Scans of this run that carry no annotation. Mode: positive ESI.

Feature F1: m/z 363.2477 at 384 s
(363.248) 100; (346.171) 21; (175.115) 17; (109.094) 15; (135.069) 15; (185.186) 15; (203.911) 15; (345.194) 14; (319.256) 14; (353.191) 13

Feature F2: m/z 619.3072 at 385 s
(619.309) 100; (499.354) 17; (617.377) 16; (616.358) 14; (445.260) 14; (617.414) 13; (213.098) 13; (277.175) 13; (189.095) 12; (228.116) 12

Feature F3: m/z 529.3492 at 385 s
(529.351) 100; (377.283) 42; (151.099) 36; (216.164) 35; (451.366) 34; (149.099) 33; (203.150) 32; (334.179) 32; (527.329) 32; (338.247) 30

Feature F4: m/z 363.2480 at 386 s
(363.253) 100; (291.357) 22; (342.716) 20; (344.987) 16; (347.173) 15; (185.143) 15; (361.200) 15; (197.104) 14; (113.024) 14; (107.081) 12

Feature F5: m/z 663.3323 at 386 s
(663.337) 100; (543.387) 20; (661.452) 12; (544.379) 10; (363.249) 9; (249.159) 6; (554.316) 6; (89.061) 6; (231.255) 6; (98.983) 6

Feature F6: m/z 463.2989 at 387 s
(463.301) 100; (385.292) 18; (461.290) 14; (445.327) 11; (437.154) 10; (279.827) 9; (99.045) 9; (165.091) 8; (239.149) 8; (261.187) 8

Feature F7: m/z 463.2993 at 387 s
(463.303) 100; (461.280) 13; (332.206) 7; (111.114) 7; (93.069) 7; (105.065) 7; (294.855) 7; (351.285) 7; (403.309) 7; (119.052) 6

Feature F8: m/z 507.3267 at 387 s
(507.331) 100; (429.319) 17; (505.318) 13; (185.132) 12; (222.137) 11; (430.321) 10; (133.085) 10; (340.224) 9; (471.353) 9; (203.101) 9

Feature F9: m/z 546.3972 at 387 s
(546.403) 100; (144.077) 63; (451.351) 63; (529.368) 61; (529.374) 59; (267.178) 57; (387.250) 51; (303.195) 45; (133.086) 43; (135.095) 43

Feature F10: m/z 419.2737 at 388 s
(419.276) 100; (163.077) 16; (380.244) 11; (199.153) 9; (415.266) 8; (113.137) 8; (227.148) 8; (293.141) 8; (342.955) 8; (109.104) 7

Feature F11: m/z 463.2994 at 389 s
(463.305) 100; (183.132) 18; (385.295) 17; (91.053) 16; (89.058) 15; (185.034) 15; (217.202) 15; (238.076) 14; (247.083) 14; (427.324) 14

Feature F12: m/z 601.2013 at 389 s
(601.204) 100; (518.384) 19; (381.094) 18; (133.086) 15; (121.099) 14; (232.124) 11; (234.084) 11; (415.244) 11; (223.150) 10; (135.111) 9

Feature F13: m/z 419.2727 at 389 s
(419.276) 100; (198.098) 17; (291.238) 16; (164.082) 15; (93.075) 14; (291.115) 14; (263.134) 13; (363.171) 13; (271.105) 13; (389.260) 13

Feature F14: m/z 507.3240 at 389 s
(507.330) 100; (429.318) 34; (333.197) 27; (133.084) 23; (81.073) 19; (95.054) 17; (211.146) 16; (169.078) 16; (187.123) 16; (487.357) 16

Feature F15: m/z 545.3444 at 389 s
(545.347) 100; (329.213) 36; (321.199) 29; (199.146) 25; (543.333) 25; (451.351) 23; (99.047) 22; (405.303) 22; (120.058) 21; (133.086) 21

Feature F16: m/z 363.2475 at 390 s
(363.250) 100; (219.217) 17; (166.060) 17; (342.661) 16; (330.285) 13; (238.137) 13; (181.018) 12; (225.064) 12; (95.066) 11; (217.035) 10

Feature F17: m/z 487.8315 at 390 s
(133.085) 100; (89.059) 96; (485.349) 74; (487.833) 64; (283.222) 63; (287.201) 62; (333.182) 58; (446.299) 58; (287.157) 55; (338.240) 54

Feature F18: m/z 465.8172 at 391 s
(133.087) 100; (463.311) 80; (454.836) 68; (377.220) 50; (213.224) 49; (447.316) 49; (177.113) 46; (333.192) 46; (161.123) 45; (283.187) 44

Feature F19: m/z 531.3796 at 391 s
(531.387) 100; (529.350) 33; (413.265) 25; (529.413) 15; (209.116) 13; (79.057) 12; (271.207) 11; (233.148) 11; (174.137) 11; (515.391) 11

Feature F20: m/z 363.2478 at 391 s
(363.252) 100; (226.159) 33; (205.121) 29; (336.170) 29; (300.238) 24; (197.126) 21; (263.231) 21; (285.260) 21; (299.117) 20; (300.262) 20

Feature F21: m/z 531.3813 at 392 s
(531.384) 100; (529.350) 26; (189.085) 13; (243.083) 13; (491.015) 11; (101.056) 10; (177.164) 10; (315.245) 10; (183.116) 10; (99.116) 10

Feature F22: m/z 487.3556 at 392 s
(487.363) 100; (485.337) 20; (133.100) 14; (271.179) 9; (111.115) 9; (105.078) 8; (235.948) 8; (479.822) 8; (95.047) 8; (191.158) 8

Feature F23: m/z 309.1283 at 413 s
(309.130) 100; (193.137) 13; (178.111) 11; (149.131) 10; (99.084) 8; (107.069) 8; (307.262) 8; (143.106) 8; (277.218) 8; (277.092) 7

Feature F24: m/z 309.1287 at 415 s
(309.129) 100; (290.178) 8; (209.085) 8; (307.158) 7; (175.150) 7; (211.166) 7; (220.886) 7; (258.855) 6; (200.860) 5; (223.091) 5

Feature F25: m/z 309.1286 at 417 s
(309.129) 100; (97.063) 10; (201.874) 9; (191.084) 9; (290.097) 8; (307.211) 8; (211.192) 8; (307.256) 8; (304.678) 7; (201.040) 7

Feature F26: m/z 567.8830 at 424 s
(210.118) 100; (89.059) 89; (208.070) 79; (133.081) 69; (298.171) 67; (330.303) 67; (277.160) 66; (131.066) 64; (175.097) 64; (485.357) 64

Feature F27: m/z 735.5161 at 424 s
(735.523) 100; (309.133) 4; (517.351) 4; (563.346) 3; (591.332) 3; (731.519) 3; (121.099) 3; (218.001) 3; (733.417) 3; (159.105) 3

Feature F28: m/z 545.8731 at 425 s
(89.060) 100; (177.112) 100; (133.085) 92; (233.169) 71; (537.360) 65; (352.761) 56; (525.294) 55; (389.250) 54; (421.226) 52; (535.374) 51

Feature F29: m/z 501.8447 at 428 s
(177.111) 100; (133.085) 68; (89.060) 64; (493.843) 54; (329.314) 53; (501.842) 42; (145.068) 38; (421.261) 36; (494.830) 34; (198.238) 33

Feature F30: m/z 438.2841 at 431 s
(438.289) 100; (89.057) 24; (109.100) 23; (158.041) 20; (133.088) 19; (175.092) 18; (162.118) 16; (195.126) 15; (232.124) 15; (301.246) 15

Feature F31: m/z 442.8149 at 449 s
(133.086) 100; (437.232) 91; (89.060) 86; (97.103) 84; (329.189) 71; (177.112) 61; (425.436) 51; (434.806) 49; (435.331) 44; (109.104) 42

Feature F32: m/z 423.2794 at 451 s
(423.279) 100; (405.354) 54; (210.114) 47; (115.110) 38; (145.118) 38; (89.060) 37; (375.204) 35; (221.139) 32; (195.119) 30; (303.139) 30

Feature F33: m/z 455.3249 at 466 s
(173.152) 100; (115.113) 98; (117.091) 70; (175.134) 66; (231.195) 52; (291.219) 42; (81.031) 39; (99.080) 25; (233.172) 25; (214.159) 20

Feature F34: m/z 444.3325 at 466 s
(117.090) 100; (175.133) 86; (115.112) 63; (173.197) 26; (442.358) 20; (97.102) 16; (233.171) 16; (118.092) 14; (157.120) 14; (294.933) 14

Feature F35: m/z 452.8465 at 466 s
(115.112) 100; (173.154) 93; (117.091) 57; (175.133) 56; (233.175) 33; (291.217) 20; (115.076) 18; (231.192) 15; (81.032) 15; (101.096) 13

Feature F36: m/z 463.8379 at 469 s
(115.112) 100; (173.153) 58; (383.317) 55; (214.156) 34; (204.093) 31; (449.400) 27; (252.192) 26; (117.092) 25; (133.063) 25; (403.344) 24

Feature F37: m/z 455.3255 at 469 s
(117.091) 100; (173.154) 77; (115.112) 59; (81.032) 53; (175.130) 47; (115.080) 45; (231.195) 36; (249.212) 33; (291.217) 33; (116.115) 32

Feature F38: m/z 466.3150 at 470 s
(466.315) 100; (243.178) 25; (387.222) 24; (117.090) 23; (239.152) 21; (383.313) 21; (448.686) 21; (377.232) 20; (89.071) 20; (112.122) 19

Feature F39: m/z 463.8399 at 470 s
(383.312) 100; (115.114) 30; (461.315) 27; (152.129) 26; (81.031) 26; (263.166) 26; (231.194) 25; (173.155) 24; (319.216) 24; (191.166) 22

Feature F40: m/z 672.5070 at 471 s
(672.509) 100; (670.955) 89; (670.451) 44; (670.550) 14; (496.364) 9; (653.520) 9; (653.411) 8; (467.358) 8; (609.340) 8; (670.366) 8

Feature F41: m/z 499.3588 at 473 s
(499.361) 100; (395.230) 31; (164.904) 26; (183.097) 26; (162.908) 25; (157.126) 24; (166.912) 24; (219.140) 24; (405.378) 24; (261.167) 21

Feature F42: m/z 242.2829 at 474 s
(242.284) 100; (177.957) 5

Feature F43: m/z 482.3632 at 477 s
(117.091) 100; (173.153) 88; (115.111) 70; (233.174) 51; (175.132) 40; (231.195) 29; (291.217) 17; (99.083) 16; (174.158) 14; (176.138) 12

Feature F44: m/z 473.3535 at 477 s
(117.091) 100; (175.133) 65; (115.112) 63; (233.175) 45; (173.153) 35; (471.359) 31; (291.217) 27; (135.103) 21; (157.117) 18; (79.064) 18

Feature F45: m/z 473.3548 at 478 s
(117.090) 100; (175.133) 56; (173.153) 54; (115.112) 45; (233.174) 36; (101.095) 27; (471.362) 24; (117.070) 19; (99.081) 18; (310.861) 15

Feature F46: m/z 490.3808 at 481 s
(115.112) 100; (173.155) 81; (117.091) 41; (484.352) 29; (365.281) 29; (185.134) 26; (249.206) 24; (331.206) 22; (193.771) 20; (369.260) 20

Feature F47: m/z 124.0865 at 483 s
(124.086) 100; (123.086) 17; (124.037) 15

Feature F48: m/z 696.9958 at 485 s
(117.090) 100; (296.175) 47; (384.078) 45; (486.944) 40; (383.867) 39; (177.124) 38; (281.187) 36; (237.145) 35; (693.963) 35; (441.255) 34

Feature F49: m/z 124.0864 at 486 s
(124.086) 100; (123.090) 21; (124.288) 13; (124.317) 6

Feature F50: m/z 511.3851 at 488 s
(173.152) 100; (117.092) 75; (115.111) 51; (175.132) 46; (233.174) 31; (101.096) 20; (231.195) 16; (174.156) 13; (81.032) 12; (116.115) 11

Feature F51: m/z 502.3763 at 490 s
(117.090) 100; (175.131) 68; (173.156) 44; (115.111) 43; (233.175) 42; (115.076) 19; (118.095) 18; (174.158) 14; (157.121) 12; (99.083) 10

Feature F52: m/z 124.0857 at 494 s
(124.087) 100; (123.081) 14; (124.044) 14

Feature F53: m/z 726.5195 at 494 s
(726.525) 100; (291.206) 92; (145.121) 84; (175.131) 78; (233.170) 70; (389.247) 70; (718.501) 65; (641.437) 63; (519.021) 60; (284.808) 57

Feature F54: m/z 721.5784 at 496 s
(145.121) 100; (289.236) 16; (146.126) 13; (217.179) 10; (175.132) 7; (280.714) 6; (721.587) 6; (157.119) 6; (219.205) 6; (99.084) 5

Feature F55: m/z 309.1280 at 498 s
(309.130) 100; (162.913) 10; (228.166) 10; (254.137) 10; (153.136) 9; (233.884) 9; (209.834) 2

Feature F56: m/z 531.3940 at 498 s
(117.091) 100; (115.111) 92; (173.152) 71; (175.129) 62; (233.176) 52; (291.215) 43; (174.153) 23; (407.301) 18; (118.098) 17; (323.748) 17

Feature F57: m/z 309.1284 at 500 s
(309.131) 100; (306.539) 8; (226.485) 7

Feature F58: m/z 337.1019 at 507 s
(337.103) 100; (303.323) 25; (224.169) 21; (303.247) 20; (111.081) 18; (259.240) 17; (223.201) 16; (335.218) 10; (114.098) 8

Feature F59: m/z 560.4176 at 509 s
(115.112) 100; (117.091) 94; (175.133) 66; (173.154) 63; (233.175) 54; (291.217) 27; (115.076) 22; (118.095) 17; (101.099) 16; (116.114) 13

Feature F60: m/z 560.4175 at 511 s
(117.091) 100; (115.112) 86; (173.154) 74; (175.133) 74; (233.174) 37; (176.136) 23; (291.216) 18; (115.076) 14; (407.300) 13; (135.103) 12

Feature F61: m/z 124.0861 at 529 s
(124.086) 100; (124.044) 14; (123.112) 13

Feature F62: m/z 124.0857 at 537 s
(124.085) 100; (123.091) 20; (123.874) 9; (124.033) 8

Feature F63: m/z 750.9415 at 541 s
(669.465) 100; (669.965) 49; (670.467) 14; (670.962) 10; (666.991) 7; (173.154) 6; (667.485) 6; (115.115) 5; (667.522) 4; (667.991) 3

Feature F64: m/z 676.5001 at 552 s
(173.153) 100; (117.091) 84; (175.132) 72; (115.112) 67; (233.174) 38; (291.213) 18; (101.096) 15; (99.081) 14; (115.075) 14; (231.193) 14

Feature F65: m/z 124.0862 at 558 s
(124.086) 100; (82.974) 8

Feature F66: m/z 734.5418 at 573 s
(117.090) 100; (173.150) 83; (175.133) 74; (115.110) 62; (233.174) 35; (349.258) 30; (292.217) 27; (291.215) 26; (231.194) 26; (582.432) 22

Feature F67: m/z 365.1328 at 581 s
(365.133) 100; (363.219) 27; (80.948) 26; (273.925) 21; (347.164) 17; (319.213) 17; (140.972) 16

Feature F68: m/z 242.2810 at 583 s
(174.997) 100

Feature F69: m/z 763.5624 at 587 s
(117.093) 100; (115.112) 82; (173.155) 61; (175.134) 60; (235.182) 33; (233.174) 31; (160.140) 25; (209.155) 23; (113.061) 21; (174.155) 21

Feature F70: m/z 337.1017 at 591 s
(337.105) 100; (291.238) 30; (249.122) 22; (254.116) 16; (268.965) 16; (333.747) 16; (335.222) 16

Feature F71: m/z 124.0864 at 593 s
(124.087) 100; (121.020) 17

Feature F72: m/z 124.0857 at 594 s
(124.088) 100; (124.051) 16; (124.138) 15; (123.087) 12; (123.965) 12; (123.104) 10

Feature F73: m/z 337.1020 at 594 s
(262.025) 100; (277.156) 97; (335.220) 90; (301.119) 67; (335.300) 67; (320.187) 53; (296.332) 43

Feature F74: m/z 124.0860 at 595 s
(124.087) 100; (82.944) 17

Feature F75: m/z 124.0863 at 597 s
(124.087) 100; (84.056) 8

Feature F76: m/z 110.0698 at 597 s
(110.074) 100; (109.071) 34

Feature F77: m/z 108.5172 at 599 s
(98.014) 100; (89.004) 53; (74.938) 31; (97.024) 28; (88.006) 27; (74.973) 24; (89.958) 24; (100.015) 24; (78.998) 23; (87.004) 19

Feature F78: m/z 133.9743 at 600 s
(133.976) 100; (115.964) 74; (117.960) 24; (114.956) 12; (116.035) 10; (111.970) 9; (116.959) 9; (74.937) 8; (91.962) 8; (115.931) 8

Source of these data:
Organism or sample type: Homo sapiens
Acquired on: maXis
Study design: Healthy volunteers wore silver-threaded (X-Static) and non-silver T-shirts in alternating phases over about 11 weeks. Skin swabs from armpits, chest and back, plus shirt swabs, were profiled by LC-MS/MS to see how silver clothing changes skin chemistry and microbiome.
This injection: clinical group: healthy; material: skin swab, chest; method: reverse phase C18, positive ESI, Maxis Impact II; time: Week 3
Dataset: Lululemon clothes study
Tags: clothes, beauty
Repository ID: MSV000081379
